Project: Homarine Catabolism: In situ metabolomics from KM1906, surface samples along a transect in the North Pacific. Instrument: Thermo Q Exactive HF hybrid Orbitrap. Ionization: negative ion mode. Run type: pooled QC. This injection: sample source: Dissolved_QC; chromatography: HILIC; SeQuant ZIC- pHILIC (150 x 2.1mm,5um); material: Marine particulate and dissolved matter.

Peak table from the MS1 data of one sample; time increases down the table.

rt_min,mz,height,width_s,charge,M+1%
8.06,312.899,5.7e4,20,-,-
8.06,158.016,5.2e4,10,-,-
8.07,276.932,4.5e4,13,-,-
8.09,560.876,8.7e4,27,-,-
8.09,227.057,5.9e4,6,-,-
8.09,294.904,5.8e4,18,-,-
8.09,112.998,5.2e4,13,-,-
8.09,212.235,5.0e4,5,-,-
8.11,141.000,2.0e5,164,-,-
8.11,311.985,6.5e4,16,-,-
8.12,168.050,9.2e4,93,-,-
8.12,293.891,5.1e4,12,-,-
8.12,183.054,4.6e4,12,-,-
8.14,78.966,1.4e5,31,-,-
8.14,72.992,1.4e5,310,-,-
8.14,311.902,8.3e4,29,-,-
8.14,227.285,7.4e4,26,-,-
8.14,300.904,6.2e4,42,-,-
8.14,215.082,5.6e4,9,-,-
8.14,63.961,4.8e4,35,-,-
8.15,120.056,2.0e5,6,-,-
8.15,121.051,1.7e5,6,-,-
8.15,130.040,1.5e5,7,-,-
8.15,123.055,1.4e5,11,-,-
8.15,133.051,1.4e5,8,-,-
8.15,118.040,1.4e5,8,-,-
8.15,136.051,1.3e5,5,-,-
8.15,212.873,8.5e4,36,-,-
8.15,61.036,6.3e4,33,-,-
8.15,135.035,4.8e4,29,-,-
8.17,155.946,2.0e5,37,-,-
8.17,414.876,4.8e4,15,-,-
8.17,158.126,4.7e4,21,-,-
8.18,313.931,2.3e5,46,-,-
8.18,144.975,7.0e4,18,-,-
8.18,210.932,6.3e4,13,-,-
8.18,273.884,5.2e4,27,-,-
8.18,136.947,5.2e4,10,-,-
8.20,170.996,9.7e4,22,-,-
8.20,212.132,8.6e4,49,-,-
8.20,157.086,6.7e4,19,-,-
8.20,335.902,4.1e4,8,-,-
8.22,94.029,2.2e5,25,-,-
8.22,71.013,6.8e4,37,-,-
8.22,196.903,6.3e4,45,-,-
8.22,213.186,4.8e4,11,-,-
8.23,99.925,5.7e4,57,-,-
8.25,100.003,4.2e4,7,-,-
8.26,156.954,7.9e4,45,-,-
8.26,241.218,5.6e4,34,-,-
8.26,94.997,4.0e4,8,-,-
8.28,154.087,7.2e4,14,-,-
8.28,130.040,6.6e4,7,-,-
8.28,136.936,6.0e4,22,-,-
8.30,292.892,2.4e5,34,-,-
8.30,78.966,1.7e5,21,-,-
8.30,111.055,5.4e4,21,-,-
8.30,391.909,5.2e4,20,-,-
8.30,131.035,5.1e4,8,-,-
8.30,122.035,4.9e4,7,-,-
8.31,122.967,1.4e5,67,-,-
8.31,105.935,1.4e5,40,-,-
8.31,107.933,7.3e4,32,-,-
8.33,167.997,2.4e5,19,-,-
8.33,152.035,7.0e4,26,-,-
8.33,135.029,4.6e4,8,-,-
8.34,77.968,1.6e5,158,-,-
8.34,165.981,1.5e5,22,-,-
8.34,152.001,6.8e4,19,-,-
8.36,370.869,6.6e4,30,-,-
8.37,162.959,1.8e5,47,-,-
8.37,124.121,1.7e5,18,-,-
8.37,61.018,1.1e5,14,-,-
8.37,146.965,6.2e4,28,-,-
8.37,242.104,4.9e4,6,-,-
8.39,211.911,1.0e5,20,-,-
8.39,350.861,5.4e4,7,-,-
8.39,94.931,4.3e4,6,-,-
8.40,134.972,1.1e5,37,-,-
8.40,358.881,7.7e4,54,-,-
8.40,78.973,4.7e4,6,-,-
8.40,195.939,4.6e4,6,-,-
8.40,217.108,4.3e4,25,-,-
8.40,217.072,4.2e4,11,-,-
8.40,276.932,4.2e4,17,-,-
8.42,188.939,1.4e5,62,-,-
8.42,234.932,1.3e5,33,-,-
8.42,298.914,8.5e4,47,-,-
8.42,175.021,7.9e4,9,-,-
8.42,212.016,7.9e4,13,-,-
8.42,165.040,5.4e4,23,-,-
8.42,135.035,5.2e4,7,-,-
8.43,228.932,1.3e5,50,-,-
8.43,312.899,5.5e4,18,-,-
8.43,108.044,4.0e4,6,-,-
8.45,156.943,1.2e5,31,-,-
8.48,61.017,2.3e5,11,-,-
8.48,148.051,1.0e5,8,-,-
8.48,163.061,1.0e5,4,-,-
8.48,130.040,8.1e4,11,-,-
8.48,212.236,7.9e4,23,-,-
8.48,389.930,6.8e4,9,-,-
8.48,137.035,5.1e4,37,-,-
8.48,118.926,4.5e4,14,-,-
8.50,293.892,6.5e4,10,-,-
8.50,113.060,6.3e4,27,-,-
8.50,112.984,5.1e4,10,-,-
8.50,99.044,4.6e4,14,-,-
8.51,61.001,2.0e5,6,-,-
8.51,120.959,9.0e4,16,-,-
8.51,311.952,4.6e4,13,-,-
8.53,204.913,4.1e4,6,-,-
8.54,221.154,6.5e4,45,-,-
8.54,105.018,4.6e4,19,-,-
8.57,227.284,6.9e4,24,-,-
8.57,227.057,6.1e4,48,-,-
8.57,88.039,4.9e4,11,-,-
8.57,90.970,4.2e4,28,-,-
8.59,65.013,2.2e5,7,-,-
8.59,145.051,2.1e5,4,-,-
8.59,117.928,1.6e5,52,-,-
8.59,68.013,1.5e5,10,-,-
8.59,116.034,8.7e4,18,-,-
8.59,118.040,6.3e4,16,-,-
8.60,294.904,4.4e4,18,-,-
8.62,134.894,2.5e5,4,-,-
8.64,125.899,2.1e5,84,-,-
8.64,157.050,1.4e5,25,-,-
8.64,346.872,1.2e5,12,-,-
8.64,348.870,7.4e4,36,-,-
8.65,212.018,8.0e4,18,-,-
8.65,269.249,6.6e4,38,-,-
8.65,316.880,4.5e4,7,-,-
8.67,288.917,4.8e4,11,-,-
8.68,289.909,1.3e5,26,-,-
8.68,180.926,5.6e4,9,-,-
8.70,171.066,2.5e5,21,-,-
8.70,235.921,4.4e4,8,-,-
8.72,111.019,8.9e4,17,-,-
8.72,213.186,6.4e4,7,-,-
8.72,90.970,4.5e4,9,-,-
8.73,268.902,1.3e5,25,-,-
8.73,127.075,1.2e5,24,-,-
8.73,270.899,8.5e4,26,-,-
8.73,257.939,7.3e4,9,-,-
8.73,248.054,7.1e4,19,-,-
8.73,335.902,6.2e4,11,-,-
8.73,221.154,4.8e4,8,-,-
8.75,62.012,4.7e4,6,-,-
8.76,211.931,2.1e5,20,-,-
8.76,246.057,1.5e5,17,-,-
8.76,212.928,1.5e5,18,-,-
8.76,93.044,1.2e5,10,-,-
8.76,215.092,8.6e4,18,-,-
8.76,217.108,6.1e4,28,-,-
8.76,365.889,5.9e4,26,-,-
8.76,414.876,4.4e4,12,-,-
8.76,90.009,4.1e4,8,-,-
8.76,61.036,4.0e4,7,-,-
8.78,330.919,2.0e5,12,1,34
8.78,96.921,1.0e5,19,-,-
8.78,152.883,9.4e4,11,-,-
8.78,328.169,9.1e4,16,-,-
8.78,130.956,7.8e4,16,-,-
8.80,136.862,1.9e5,21,-,-
8.80,329.923,6.2e4,7,-,-
8.80,87.008,6.0e4,79,-,-
8.80,197.807,5.6e4,11,-,-
8.80,266.804,4.2e4,8,-,-
8.81,312.909,2.7e5,14,1,34
8.81,311.912,8.4e4,11,-,-
8.81,137.891,6.6e4,19,-,-
8.81,174.828,6.3e4,27,-,-
8.81,196.065,5.9e4,9,-,-
8.81,112.985,5.6e4,12,-,-
8.83,170.833,2.4e5,27,-,-
8.83,135.894,1.5e5,17,-,-
8.83,290.906,9.0e4,21,-,-
8.83,150.886,7.7e4,16,-,-
8.83,119.946,7.3e4,30,-,-
8.83,394.858,6.5e4,18,-,-
8.83,157.086,5.9e4,54,-,-
8.83,270.798,5.3e4,11,-,-
8.83,119.034,5.0e4,13,-,-
8.83,117.055,4.6e4,22,-,-
8.83,195.811,4.3e4,10,-,-
8.83,149.045,4.2e4,9,-,-
8.84,61.998,1.8e5,41,-,-
8.84,131.035,1.1e5,6,-,-
8.84,74.961,1.1e5,24,-,-
8.84,227.285,7.6e4,11,-,-
8.84,76.958,6.9e4,18,-,-
8.84,390.887,6.6e4,11,-,-
8.84,268.801,6.2e4,13,-,-
8.86,177.981,8.5e4,16,-,-
8.86,242.897,4.3e4,12,-,-
8.88,168.836,1.6e5,27,-,-
8.88,132.899,8.8e4,20,-,-
8.88,242.104,5.9e4,11,-,-
8.88,212.936,4.6e4,11,-,-
8.88,217.072,4.4e4,28,-,-
8.89,366.887,1.2e5,29,-,-
8.89,103.998,6.8e4,92,-,-
8.89,474.286,5.3e4,8,-,-
8.89,273.883,4.9e4,11,-,-
8.91,95.024,6.5e4,33,-,-
8.91,158.126,5.0e4,29,-,-
8.92,172.830,1.4e5,26,-,-
8.92,173.828,1.3e5,15,-,-
8.94,364.890,2.4e5,29,-,-
8.96,88.003,2.0e5,5,-,-
8.96,230.917,1.0e5,13,-,-
8.96,180.926,7.7e4,13,-,-
8.96,211.912,7.5e4,19,-,-
8.96,110.024,7.2e4,18,-,-
8.96,246.898,5.4e4,9,-,-
8.96,224.013,4.9e4,11,-,-
8.97,112.998,6.4e4,16,-,-
8.97,88.039,5.2e4,20,-,-
8.97,198.892,4.9e4,8,-,-
8.99,135.035,4.3e4,22,-,-
9.00,96.984,1.6e5,176,-,-
9.00,135.044,6.9e4,28,-,-
9.00,169.098,6.0e4,28,-,-
9.00,242.104,5.5e4,14,-,-
9.02,141.000,1.8e5,57,-,-
9.02,179.034,1.6e5,16,-,-
9.02,127.896,9.8e4,18,-,-
9.02,227.288,6.7e4,9,-,-
9.02,232.914,5.2e4,10,-,-
9.03,117.091,1.1e5,65,-,-
9.03,111.055,4.8e4,18,-,-
9.05,125.035,5.2e4,11,-,-
9.05,152.035,4.1e4,17,-,-
9.06,145.051,2.3e5,8,-,-
9.06,147.067,7.7e4,10,-,-
9.06,124.051,6.7e4,18,-,-
9.06,148.112,6.2e4,51,-,-
9.06,93.008,4.6e4,5,-,-
9.08,215.010,7.0e4,46,-,-
9.08,137.035,5.2e4,7,-,-
9.10,212.018,9.4e4,28,-,-
9.10,168.049,7.9e4,36,-,-
9.10,158.016,4.3e4,8,-,-
9.11,61.017,1.9e5,10,-,-
9.11,143.034,1.4e5,21,-,-
9.11,99.044,7.0e4,28,-,-
9.11,241.218,6.7e4,38,-,-
9.11,212.236,6.1e4,18,-,-
9.11,315.928,5.0e4,9,-,-
9.11,283.630,4.8e4,113,-,-
9.13,121.099,1.1e5,15,-,-
9.13,135.029,7.8e4,11,-,-
9.13,132.029,6.7e4,72,-,-
9.13,187.935,6.4e4,10,-,-
9.13,269.249,5.9e4,27,-,-
9.13,189.933,5.0e4,9,-,-
9.14,221.154,5.9e4,47,-,-
9.14,212.834,5.8e4,10,-,-
9.16,227.288,6.9e4,5,-,-
9.16,164.035,6.3e4,27,-,-
9.16,214.833,4.2e4,18,-,-
9.17,294.889,6.0e4,16,-,-
9.17,265.148,5.1e4,6,-,-
9.17,154.087,4.2e4,17,-,-
9.19,196.903,7.3e4,28,-,-
9.19,398.873,6.3e4,37,-,-
9.19,93.017,6.0e4,42,-,-
9.19,133.013,4.7e4,14,-,-
9.19,139.937,4.3e4,16,-,-
9.22,151.039,6.2e4,15,-,-
9.22,276.932,4.9e4,22,-,-
9.22,391.909,4.9e4,13,-,-
9.24,129.018,5.4e4,21,-,-
9.24,458.840,4.7e4,12,-,-
9.24,420.855,4.6e4,7,-,-
9.24,380.863,4.4e4,17,-,-
9.24,184.967,3.9e4,16,-,-
9.25,188.101,9.1e4,19,-,-
9.25,474.286,4.6e4,7,-,-
9.25,217.072,4.5e4,6,-,-
9.27,78.966,1.5e5,45,-,-
9.27,322.886,5.1e4,15,-,-
9.28,82.029,2.0e5,6,-,-
9.28,92.024,2.0e5,4,-,-
9.28,65.013,1.9e5,4,-,-
9.28,121.051,1.7e5,6,-,-
9.28,150.066,1.5e5,4,-,-
9.28,82.040,1.5e5,5,-,-
9.28,148.051,1.5e5,7,-,-
9.28,68.013,1.5e5,5,-,-
9.28,123.055,1.4e5,5,-,-
9.28,134.035,1.4e5,5,-,-
9.28,136.051,1.2e5,4,-,-
9.28,81.045,1.2e5,6,-,-
9.28,163.062,1.2e5,10,-,-
9.28,110.035,1.2e5,6,-,-
9.28,138.066,1.1e5,6,-,-
9.28,177.078,9.9e4,6,-,-
9.28,65.997,9.0e4,5,-,-
9.28,122.035,8.8e4,8,-,-
9.28,147.067,8.6e4,7,-,-
9.28,133.051,7.5e4,22,-,-
9.28,111.055,6.8e4,5,-,-
9.28,173.045,6.3e4,9,-,-
9.28,162.066,6.1e4,10,-,-
9.28,137.035,5.1e4,5,-,-
9.28,156.951,4.1e4,15,-,-
9.28,122.071,4.0e4,7,-,-
9.28,116.034,3.9e4,6,-,-
9.28,229.072,3.9e4,7,-,-
9.30,131.035,1.4e5,7,-,-
9.30,177.991,6.0e4,11,-,-
9.30,111.019,5.6e4,21,-,-
9.30,93.008,5.1e4,10,-,-
9.30,112.985,4.2e4,7,-,-
9.31,137.986,6.6e4,40,-,-
9.31,215.092,6.5e4,21,-,-
9.31,144.056,5.2e4,9,-,-
9.31,236.953,5.2e4,9,-,-
9.31,242.104,5.0e4,18,-,-
9.33,341.023,8.9e4,12,-,-
9.33,135.035,4.5e4,7,-,-
9.33,149.046,4.2e4,6,-,-
9.34,117.928,1.6e5,38,-,-
9.34,211.912,7.4e4,19,-,-
9.34,212.236,5.6e4,6,-,-
9.34,297.153,5.0e4,17,-,-
9.36,131.035,9.5e4,8,-,-
9.38,78.966,1.5e5,8,-,-
9.38,414.876,5.2e4,17,-,-
9.38,213.186,4.3e4,8,-,-
9.38,147.029,4.1e4,5,-,-
9.39,160.037,8.4e4,10,-,-
9.39,413.049,5.4e4,8,-,-
9.42,177.495,8.4e4,15,-,-
9.42,221.023,5.1e4,10,-,-
9.42,273.883,4.6e4,7,-,-
9.44,185.082,5.7e4,27,-,-
9.44,294.889,5.7e4,8,-,-
9.45,560.876,6.6e4,48,-,-
9.45,274.881,4.1e4,7,-,-
9.47,184.937,5.3e4,44,-,-
9.47,288.910,4.1e4,12,-,-
9.50,139.937,4.1e4,17,-,-
9.50,474.286,4.0e4,7,-,-
9.52,113.060,5.0e4,24,-,-
9.52,227.057,4.9e4,27,-,-
9.52,147.029,4.6e4,7,-,-
9.52,118.926,4.5e4,43,-,-
9.52,334.896,4.1e4,17,-,-
9.53,120.056,1.6e5,10,-,-
9.53,118.040,1.4e5,8,-,-
9.53,121.051,1.4e5,11,-,-
9.53,241.218,4.8e4,18,-,-
9.53,297.154,4.2e4,5,-,-
9.53,93.008,4.2e4,8,-,-
9.53,99.044,4.0e4,16,-,-
9.55,159.066,1.3e5,33,-,-
9.55,135.035,5.1e4,9,-,-
9.55,350.861,5.1e4,14,-,-
9.55,195.939,4.9e4,39,-,-
9.55,154.086,4.0e4,9,-,-
9.56,190.014,5.6e4,14,-,-
9.58,380.863,5.1e4,11,-,-
9.58,144.110,5.1e4,8,-,-
9.59,78.966,1.4e5,18,-,-
9.59,314.931,5.0e4,15,-,-
9.59,217.072,4.3e4,15,-,-
9.59,212.237,4.3e4,21,-,-
9.61,65.997,8.9e4,11,-,-
9.61,137.035,6.5e4,15,-,-
9.61,204.913,5.1e4,30,-,-
9.61,134.864,3.9e4,7,-,-
9.63,109.040,2.8e5,5,-,-
9.63,177.981,1.3e5,16,-,-
9.63,66.009,7.2e4,6,-,-
9.64,251.995,9.9e4,12,-,-
9.64,87.019,7.6e4,15,-,-
9.64,481.956,5.9e4,13,-,-
9.64,215.010,5.3e4,12,-,-
9.64,227.057,5.3e4,16,-,-
9.66,171.102,4.8e4,12,-,-
9.66,203.056,4.5e4,9,-,-
9.69,403.979,1.6e5,14,-,-
9.69,436.858,5.8e4,23,-,-
9.69,151.039,5.1e4,24,-,-
9.69,162.067,4.4e4,11,-,-
9.69,99.019,4.4e4,17,-,-
9.69,257.925,4.4e4,10,-,-
9.71,61.017,9.7e4,10,-,-
9.71,184.991,6.4e4,13,-,-
9.71,291.988,6.0e4,12,-,-
9.71,211.912,5.2e4,13,-,-
9.71,207.030,4.5e4,10,-,-
9.72,145.051,1.8e5,7,-,-
9.72,121.051,1.5e5,4,-,-
9.72,130.040,1.4e5,8,-,-
9.72,131.035,1.3e5,6,-,-
9.72,118.040,1.2e5,4,-,-
